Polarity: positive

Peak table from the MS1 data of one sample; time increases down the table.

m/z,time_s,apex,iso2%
109.076,382,5.6e4,-
75.056,382,4.9e4,-
178.107,384,4.8e5,-
144.982,384,1.7e5,-
209.013,384,1.2e5,-
82.066,384,9.5e4,-
231.134,384,9.3e4,-
172.116,384,8.1e4,-
164.092,384,6.7e4,-
329.174,384,5.2e4,-
135.076,384,4.9e4,-
128.071,386,3.7e5,-
118.082,386,3.5e5,-
254.069,386,2.9e5,-
364.117,386,2.6e5,-
239.150,386,2.1e5,-
248.125,386,1.4e5,-
144.138,386,1.3e5,-
280.138,386,1.1e5,-
176.053,386,8.9e4,-
394.127,386,8.6e4,-
111.067,386,4.6e4,-
85.028,388,3.6e5,-
118.090,388,3.2e5,-
129.077,388,2.6e5,-
232.118,388,1.6e5,-
229.118,388,1.3e5,-
176.164,388,1.1e5,-
391.128,388,1.0e5,-
123.040,388,8.4e4,-
124.059,388,6.5e4,-
82.049,388,6.2e4,-
244.094,388,5.3e4,-
187.108,390,3.6e5,-
101.022,390,2.2e5,-
279.118,390,1.7e5,-
298.140,390,8.8e4,-
194.058,390,8.1e4,-
89.080,390,6.4e4,-
300.101,390,3.9e4,-
141.113,392,2.4e5,-
127.062,392,2.1e5,-
274.111,392,1.6e5,-
289.139,392,1.5e5,-
98.985,392,1.2e5,-
84.081,392,1.1e5,-
129.102,392,1.1e5,-
282.279,392,1.1e5,-
102.091,392,9.1e4,-
102.067,392,8.1e4,-
783.572,392,7.3e4,-
158.157,392,7.1e4,-
137.107,392,5.0e4,-
201.087,392,4.8e4,-
233.150,394,5.4e5,-
307.095,394,5.2e5,-
204.087,394,4.5e5,-
148.097,394,3.2e5,-
199.082,394,2.0e5,-
344.090,394,1.4e5,-
260.160,394,1.4e5,-
262.176,394,1.3e5,-
262.468,394,1.2e5,-
182.190,394,1.2e5,-
262.085,394,1.2e5,-
85.029,394,1.1e5,-
302.087,394,1.0e5,-
105.043,394,9.0e4,-
284.134,394,7.6e4,-
123.085,394,6.0e4,-
159.113,394,5.4e4,-
186.124,395,4.5e5,-
101.023,395,3.9e5,-
288.101,395,2.4e5,-
262.472,395,2.2e5,-
241.129,395,2.1e5,-
140.011,395,1.7e5,-
73.028,395,1.6e5,-
350.121,395,1.5e5,-
274.164,395,1.5e5,-
369.132,395,1.4e5,-
268.104,395,1.3e5,-
126.055,395,1.3e5,-
269.039,395,1.2e5,-
212.149,395,1.2e5,-
116.107,395,9.2e4,-
173.021,395,8.3e4,-
91.053,395,7.5e4,-
228.054,395,6.8e4,-
163.071,395,5.7e4,-
101.020,395,5.3e4,-
188.103,395,5.0e4,-
264.108,397,6.3e5,-
86.061,397,3.5e5,-
203.055,397,2.2e5,-
104.074,397,1.4e5,-
85.027,397,1.3e5,-
150.058,397,1.2e5,-
97.076,397,9.6e4,-
315.157,397,9.4e4,-
